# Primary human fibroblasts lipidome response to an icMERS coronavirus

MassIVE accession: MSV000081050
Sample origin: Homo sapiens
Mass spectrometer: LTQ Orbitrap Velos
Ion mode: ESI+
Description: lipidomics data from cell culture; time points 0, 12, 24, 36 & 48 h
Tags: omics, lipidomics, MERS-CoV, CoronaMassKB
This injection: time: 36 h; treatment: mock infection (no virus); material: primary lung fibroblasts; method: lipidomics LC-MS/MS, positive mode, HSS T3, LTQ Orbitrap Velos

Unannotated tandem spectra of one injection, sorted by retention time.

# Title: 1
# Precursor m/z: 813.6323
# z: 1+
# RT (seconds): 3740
(184.0488;100)
(184.9941;12)
(628.7863;6)
(629.7175;9)
(630.8073;2)
(672.8063;4)
(752.6841;7)
(753.6839;55)
(754.6914;18)
(794.8615;4)
(795.8793;8)

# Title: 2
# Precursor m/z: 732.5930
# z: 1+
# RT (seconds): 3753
(184.0317;50)
(339.3661;3)
(340.3291;3)
(392.3502;9)
(393.3544;13)
(394.3816;9)
(591.6850;100)
(714.7469;4)

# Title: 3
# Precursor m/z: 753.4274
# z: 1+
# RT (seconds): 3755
(163.9258;3)
(361.3537;13)
(362.3118;16)
(364.2051;7)
(365.3056;3)
(389.4690;3)
(390.4225;5)
(392.2824;60)
(393.4158;32)
(414.3126;15)
(415.3611;3)
(441.3801;3)
(459.3928;3)
(589.7656;4)
(590.7544;3)
(606.6071;7)
(607.6202;2)
(611.5690;4)
(612.6512;8)
(627.6523;9)
(628.6283;85)
(629.6276;42)
(655.6541;6)
(693.5367;11)
(694.6221;9)
(709.5914;100)
(710.6688;58)
(734.7546;12)
(735.7833;13)

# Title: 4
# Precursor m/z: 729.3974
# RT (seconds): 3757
(167.1740;3)
(181.1885;3)
(184.0999;6)
(340.1270;6)
(341.0359;6)
(342.1587;13)
(343.0514;9)
(344.2255;5)
(351.3738;34)
(353.4261;100)
(389.3406;3)
(391.4625;6)
(392.0829;3)
(445.3210;2)
(590.6910;3)
(611.6290;3)
(612.7615;4)
(613.7976;3)
(627.7644;2)
(631.8293;3)
(666.7764;5)
(669.6636;18)
(670.8273;12)
(683.6973;3)
(684.6993;3)
(685.6944;5)
(697.2005;3)
(710.1555;5)
(710.8732;13)
(711.7773;19)
(712.5336;53)

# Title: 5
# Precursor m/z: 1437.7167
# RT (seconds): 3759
(392.4751;15)
(454.2917;38)
(549.5798;12)
(565.6890;12)
(571.9822;16)
(589.6054;34)
(602.4347;19)
(628.7489;24)
(663.4375;43)
(692.6884;94)
(706.8643;16)
(708.4188;19)
(718.8224;100)
(719.6288;15)
(721.1807;12)
(786.8538;14)
(791.9094;19)
(793.7330;13)
(795.5924;25)
(812.8617;21)
(815.8771;13)
(833.9705;32)
(845.8558;33)
(903.6727;24)
(935.2328;12)
(942.1809;16)
(1072.6660;12)
(1076.8793;42)
(1188.1813;19)
(1190.0723;46)
(1282.1942;33)
(1309.4598;25)
(1350.5333;31)
(1376.2979;15)
(1376.9092;26)
(1406.5354;15)

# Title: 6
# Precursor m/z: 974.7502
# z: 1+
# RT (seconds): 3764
(95.9218;4)
(100.8504;4)
(102.8846;4)
(168.7945;4)
(179.9231;4)
(184.0732;60)
(223.9790;7)
(224.9789;46)
(229.0364;5)
(235.1117;4)
(264.9882;7)
(265.9883;12)
(266.9894;100)
(290.8052;4)
(333.4051;4)
(445.6948;5)
(492.3179;4)
(641.9578;5)
(831.1255;4)
(878.6816;5)

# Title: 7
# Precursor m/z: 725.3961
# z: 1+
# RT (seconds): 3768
(333.3913;25)
(340.1241;23)
(351.4018;100)
(601.7006;3)
(706.3680;3)
(707.8125;14)
(708.4893;39)

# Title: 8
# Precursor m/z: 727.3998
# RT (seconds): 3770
(237.2572;3)
(335.4048;15)
(340.0333;17)
(341.0468;12)
(342.0060;24)
(351.3468;99)
(352.3928;34)
(353.3763;60)
(453.4147;4)
(552.6182;3)
(586.5395;5)
(602.7437;9)
(603.6293;7)
(629.1428;3)
(667.6242;11)
(668.6718;16)
(669.7072;3)
(683.6251;6)
(684.6897;2)
(709.0192;10)
(710.3000;100)

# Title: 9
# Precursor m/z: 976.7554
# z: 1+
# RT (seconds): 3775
(632.8155;13)
(633.8293;19)
(634.8305;28)
(651.7925;4)
(652.7781;8)
(796.9510;3)
(814.8112;3)
(835.7885;2)
(958.8577;100)
(959.6207;4)

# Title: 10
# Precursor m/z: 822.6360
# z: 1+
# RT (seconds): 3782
(184.0048;100)
(639.6921;4)
(681.7083;11)
(762.7388;23)
(763.7176;47)
(779.6988;15)

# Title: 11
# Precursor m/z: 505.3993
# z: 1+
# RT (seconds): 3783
(109.1280;4)
(111.0731;6)
(125.1137;4)
(137.0521;6)
(151.1431;5)
(193.1307;7)
(205.1683;6)
(221.2292;3)
(223.1871;8)
(235.2794;4)
(269.2351;3)
(279.1935;3)
(281.2214;5)
(283.3240;7)
(329.2032;3)
(333.3800;3)
(351.4037;5)
(368.0750;4)
(379.4543;6)
(406.4184;3)
(417.4658;5)
(428.3541;5)
(429.5060;4)
(435.4309;7)
(445.4768;13)
(446.4776;9)
(447.3400;33)
(473.6735;11)
(477.6591;5)
(478.5625;6)
(482.8939;3)
(486.7869;16)
(487.5914;100)
(488.4947;19)
(496.4058;8)
(497.1257;14)

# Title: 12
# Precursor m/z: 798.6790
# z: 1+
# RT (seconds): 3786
(183.9853;100)
(185.0230;12)
(185.9488;3)
(504.5202;3)
(591.6976;6)
(615.7095;3)
(618.7190;6)
(656.6392;6)
(657.6899;63)
(738.6052;10)
(739.5714;32)
(754.6857;6)
(755.6049;9)
(756.6601;2)
(780.1531;3)
(780.8782;23)

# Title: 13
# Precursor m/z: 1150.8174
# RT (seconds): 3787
(403.3775;16)
(424.3511;35)
(447.9266;8)
(478.7203;18)
(498.4319;8)
(521.5524;28)
(522.3992;21)
(542.6910;11)
(548.4960;47)
(576.3771;10)
(646.9805;82)
(649.6349;16)
(652.6006;20)
(797.6959;24)
(807.8227;7)
(811.7289;9)
(812.9401;43)
(852.6521;16)
(867.0025;11)
(888.9858;12)
(896.9486;17)
(914.9297;26)
(951.9058;17)
(970.9944;7)
(980.5948;13)
(990.9251;11)
(1003.5225;29)
(1014.1832;33)
(1031.1908;49)
(1042.9017;7)
(1073.3440;19)
(1091.6981;23)
(1102.9846;25)
(1115.1802;23)
(1132.9269;50)
(1133.9668;100)

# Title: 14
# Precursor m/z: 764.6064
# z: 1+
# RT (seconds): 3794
(124.9996;3)
(184.0734;100)
(185.0770;24)
(186.0776;10)
(294.3152;9)

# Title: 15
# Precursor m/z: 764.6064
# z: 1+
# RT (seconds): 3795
(184.0352;100)
(185.0199;27)
(186.0070;11)
(579.6243;6)
(639.7506;3)
(640.7219;5)
(746.7989;3)

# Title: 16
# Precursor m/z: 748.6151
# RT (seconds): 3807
(184.0087;100)
(185.0093;18)
(186.0218;6)
(364.2592;9)
(385.3985;4)
(606.7286;2)
(607.6727;26)
(624.6654;6)
(730.6865;4)

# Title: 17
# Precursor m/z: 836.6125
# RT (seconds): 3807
(146.9818;30)
(184.0734;100)
(631.5652;17)
(652.5984;3)
(653.5442;52)
(776.5933;3)
(777.5292;29)
(777.6494;4)
(836.6074;22)

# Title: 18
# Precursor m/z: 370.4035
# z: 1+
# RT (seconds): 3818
(338.4178;71)
(339.4573;11)
(352.4379;100)
(353.4425;22)

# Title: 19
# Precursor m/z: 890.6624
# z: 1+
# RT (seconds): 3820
(184.0630;100)
(478.3924;4)
(504.5057;11)
(506.5565;3)
(508.5704;3)
(526.3911;3)
(548.0824;5)
(578.8629;2)
(605.5811;12)
(606.3482;16)
(607.9737;3)
(626.6873;3)
(705.7632;4)
(707.8307;5)
(748.7260;2)
(749.6362;3)
(759.8320;7)
(773.7120;4)
(788.7324;2)
(803.7318;10)
(808.6625;7)
(827.9067;3)
(829.5621;3)
(830.7084;4)
(831.7267;18)
(832.9081;3)
(837.2139;3)
(873.0252;9)
(873.8391;7)

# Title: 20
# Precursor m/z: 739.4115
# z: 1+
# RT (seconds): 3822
(340.0333;25)
(347.3561;35)
(365.3859;100)
(614.7154;3)
(615.7202;3)
(720.8244;8)
(721.8441;12)
(722.4662;30)

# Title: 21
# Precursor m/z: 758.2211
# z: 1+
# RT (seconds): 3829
(124.9997;3)
(147.0656;12)
(149.0448;73)
(167.0554;12)
(184.0734;79)
(207.0323;6)
(209.0119;2)
(221.0844;54)
(223.0635;5)
(225.0430;36)
(239.0950;19)
(266.9992;6)
(281.0511;100)
(285.0096;19)
(295.1031;3)
(299.0618;89)
(324.9866;2)
(326.9658;11)
(341.0176;69)
(344.9764;23)
(355.0700;48)
(359.0286;70)
(400.9848;6)
(415.0368;60)
(429.0884;14)
(460.9523;3)
(475.0028;7)
(503.1076;3)

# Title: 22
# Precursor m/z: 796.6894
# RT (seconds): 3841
(124.9999;4)
(184.0735;100)
(252.2689;12)
(253.2724;8)
(264.2688;91)
(265.2720;65)
(266.2747;7)
(282.2795;11)
(283.2826;8)
(369.3923;2)
(617.6432;4)
(633.6394;2)

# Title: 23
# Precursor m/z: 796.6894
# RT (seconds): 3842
(184.0305;16)
(264.3146;44)
(265.2980;32)
(266.2913;3)
(603.7986;4)
(614.8527;20)
(615.8078;100)
(616.7804;34)
(617.7839;15)
(618.7722;6)
(632.8668;6)
(633.7928;27)
(634.7789;9)
(736.7330;4)
(737.6826;6)

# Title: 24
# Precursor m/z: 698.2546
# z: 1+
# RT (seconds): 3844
(147.0657;8)
(149.0449;51)
(167.0555;9)
(207.0325;14)
(209.0117;5)
(221.0845;100)
(225.0430;71)
(227.0223;2)
(239.0951;40)
(281.0512;39)
(295.1031;35)
(299.0619;36)
(313.1139;4)
(341.0179;2)
(355.0702;10)
(359.0287;2)
(369.1218;16)

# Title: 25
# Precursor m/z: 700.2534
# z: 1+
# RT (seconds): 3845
(147.0656;11)
(149.0448;64)
(150.0437;7)
(151.0414;10)
(167.0555;9)
(207.0324;15)
(208.0327;4)
(209.0128;5)
(209.0272;4)
(221.0844;100)
(222.0848;30)
(223.0810;33)
(225.0430;73)
(226.0432;20)
(227.0393;25)
(239.0950;41)
(240.0956;11)
(241.0918;14)
(281.0511;32)
(282.0515;13)
(283.0483;18)
(295.1031;26)
(296.1037;12)
(297.1005;15)
(299.0618;28)
(300.0623;12)
(301.0589;17)
(313.1130;4)
(315.1110;2)
(355.0699;6)
(356.0709;3)
(357.0676;6)
(369.1221;7)
(370.1227;5)
(371.1199;10)

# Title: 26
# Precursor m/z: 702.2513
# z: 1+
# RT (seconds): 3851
(147.0653;14)
(149.0447;79)
(150.0436;19)
(151.0415;34)
(167.0550;14)
(207.0322;16)
(209.0288;12)
(221.0842;100)
(222.0847;46)
(223.0809;86)
(224.0821;18)
(225.0429;81)
(225.0778;10)
(226.0432;35)
(227.0394;64)
(228.0402;10)
(239.0948;36)
(240.0948;19)
(241.0916;35)
(281.0510;25)
(282.0512;18)
(283.0478;38)
(284.0491;11)
(295.1023;16)
(296.1041;19)
(297.1000;31)
(298.1021;9)
(299.0617;21)
(300.0614;16)
(301.0592;32)
(302.0585;12)
(303.0571;8)
(357.0665;10)
(371.1202;13)
(372.1181;7)
(373.1186;7)

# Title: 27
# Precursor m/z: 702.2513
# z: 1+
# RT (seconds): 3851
(207.1333;4)
(208.1247;4)
(209.0579;7)
(221.0903;34)
(222.0855;21)
(223.1240;38)
(224.1026;11)
(225.0644;12)
(226.0193;4)
(227.0219;6)
(239.0753;5)
(240.1469;4)
(241.1368;6)
(283.1750;5)
(295.1035;30)
(296.1316;25)
(297.1476;52)
(298.1572;15)
(299.1214;13)
(301.1721;4)
(364.3194;4)
(369.2069;25)
(370.2185;22)
(371.1916;70)
(372.1860;25)
(373.1845;34)
(444.5097;5)
(445.2901;11)
(446.2194;10)
(447.3061;13)
(519.1666;4)
(520.5165;5)
(521.2750;6)
(595.2468;4)
(683.8255;13)
(685.2294;100)

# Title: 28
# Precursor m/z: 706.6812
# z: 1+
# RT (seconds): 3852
(184.0734;100)
(185.0769;2)
(264.2687;6)
(327.0778;6)
(328.0811;4)
(453.2183;13)
(454.2222;17)
(579.3602;10)
(580.3633;29)

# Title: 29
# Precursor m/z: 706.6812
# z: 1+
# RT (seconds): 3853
(184.0303;28)
(453.2819;5)
(454.4048;5)
(565.7206;3)
(579.4864;54)
(580.4930;100)
(630.7579;23)
(648.7526;42)
(688.7745;7)
(689.7233;5)

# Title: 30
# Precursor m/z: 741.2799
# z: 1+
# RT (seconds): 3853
(217.1602;11)
(283.1800;6)
(371.3938;79)
(417.8856;6)
(447.3714;9)
(450.3282;10)
(459.8374;8)
(467.5321;8)
(475.5140;11)
(490.6707;6)
(526.7111;9)
(532.9749;8)
(555.8024;6)
(594.6960;12)
(600.5627;25)
(606.3456;24)
(608.7518;7)
(609.7793;37)
(623.5364;7)
(629.5220;13)
(630.6730;7)
(640.7642;8)
(650.5714;10)
(655.8789;10)
(665.8277;8)
(667.8978;8)
(681.5477;100)
(682.6822;67)
(683.9717;10)
(688.6899;8)
(696.7274;13)
(712.7819;10)
(722.8167;30)
(723.7710;58)
(731.7950;8)
(733.2673;34)

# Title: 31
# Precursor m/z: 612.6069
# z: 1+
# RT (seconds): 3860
(264.2703;100)
(366.4254;5)
(595.6946;2)

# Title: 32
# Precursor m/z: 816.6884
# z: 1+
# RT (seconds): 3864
(124.9998;4)
(184.0735;100)
(185.0769;25)
(186.0777;14)

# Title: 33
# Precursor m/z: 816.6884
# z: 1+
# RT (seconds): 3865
(184.0137;100)
(185.0015;33)
(186.0104;18)
(631.6555;5)
(653.8685;2)
(654.8826;8)
(675.7745;8)
(757.6360;10)
(798.8099;24)

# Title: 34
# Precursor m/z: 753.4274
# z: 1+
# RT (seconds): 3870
(340.0766;21)
(379.4111;100)
(628.7925;2)
(734.8923;3)
(736.3570;33)

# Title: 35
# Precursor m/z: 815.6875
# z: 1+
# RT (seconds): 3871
(183.9912;100)
(184.9660;22)
(186.0029;6)
(653.8647;4)
(674.7070;3)
(797.7433;24)

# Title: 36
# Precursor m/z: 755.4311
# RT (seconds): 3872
(184.0341;2)
(339.9908;20)
(341.0084;11)
(341.9728;14)
(361.3911;33)
(362.3854;23)
(363.3872;22)
(379.3506;100)
(380.3889;68)
(381.3922;68)
(571.5830;5)
(572.6821;2)
(614.7841;3)
(694.9181;2)
(695.5485;35)
(696.5461;16)
(698.6917;2)
(711.6147;8)
(712.6422;5)
(736.6689;10)
(737.6792;26)
(738.5217;59)

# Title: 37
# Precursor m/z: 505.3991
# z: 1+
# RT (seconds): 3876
(109.0667;25)
(123.1014;20)
(125.0493;25)
(137.0038;58)
(139.1015;22)
(151.0830;51)
(179.1322;36)
(193.2107;27)
(251.2260;15)
(263.3294;15)
(281.2251;24)
(293.2803;20)
(319.2595;14)
(365.4297;38)
(403.6775;40)
(408.2880;15)
(415.2986;19)
(421.5065;35)
(429.3861;19)
(433.4824;26)
(435.7176;17)
(445.3025;81)
(446.2951;29)
(447.4490;85)
(449.4348;47)
(459.8157;29)
(460.5153;19)
(461.8077;23)
(463.3704;25)
(469.5192;61)
(470.4988;30)
(475.2108;27)
(477.6787;16)
(487.0163;70)
(488.4153;100)
(496.8906;81)

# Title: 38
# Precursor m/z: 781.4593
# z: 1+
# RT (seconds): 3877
(184.0668;14)
(294.3585;2)
(361.3561;5)
(389.3288;32)
(390.4305;12)
(391.3654;2)
(392.3214;81)
(393.3380;28)
(394.3087;3)
(404.7574;4)
(414.3998;4)
(420.4135;16)
(421.3471;11)
(442.3893;6)
(459.3379;3)
(487.5778;2)
(597.5415;16)
(598.6265;9)
(612.7083;3)
(617.7753;3)
(639.8123;10)
(640.7316;15)
(656.8007;7)
(657.6663;6)
(683.6844;2)
(720.7730;3)
(721.5936;100)
(722.6050;61)
(737.6292;76)
(738.6398;43)
(746.2803;2)
(762.7933;19)
(763.6890;20)
(764.9473;3)

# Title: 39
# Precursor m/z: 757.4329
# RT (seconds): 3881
(184.0370;25)
(185.0493;3)
(340.1534;3)
(342.0016;10)
(343.1885;7)
(378.8380;2)
(382.4648;9)
(392.3978;7)
(573.1144;2)
(573.7422;9)
(574.6223;5)
(593.8680;2)
(615.7426;4)
(616.7924;7)
(625.7861;2)
(633.7924;7)
(658.9955;2)
(659.8582;2)
(697.6417;100)
(698.6665;60)
(699.7629;6)
(721.8520;2)
(738.7609;29)
(739.7536;37)
(740.5473;33)
(748.7488;2)

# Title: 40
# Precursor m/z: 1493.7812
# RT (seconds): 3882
(480.2088;16)
(728.7224;40)
(732.6591;100)
(734.5655;7)
(746.7817;54)
(747.6826;64)
(750.7882;10)
(760.6565;29)
(761.4753;35)
(762.7720;32)
(800.8027;37)
(802.8754;33)
(827.3832;20)
(871.6393;8)
(876.6473;22)
(884.7091;12)
(889.6593;40)
(893.6703;20)
(894.7197;13)
(897.5444;10)
(915.7268;5)
(972.8606;39)
(1013.5344;30)
(1092.1343;32)
(1106.7308;32)
(1107.8707;16)
(1153.7963;24)
(1193.2666;30)
(1236.7401;38)
(1268.0743;37)
(1332.9412;7)
(1387.9839;9)
(1395.3457;26)
(1476.1016;22)
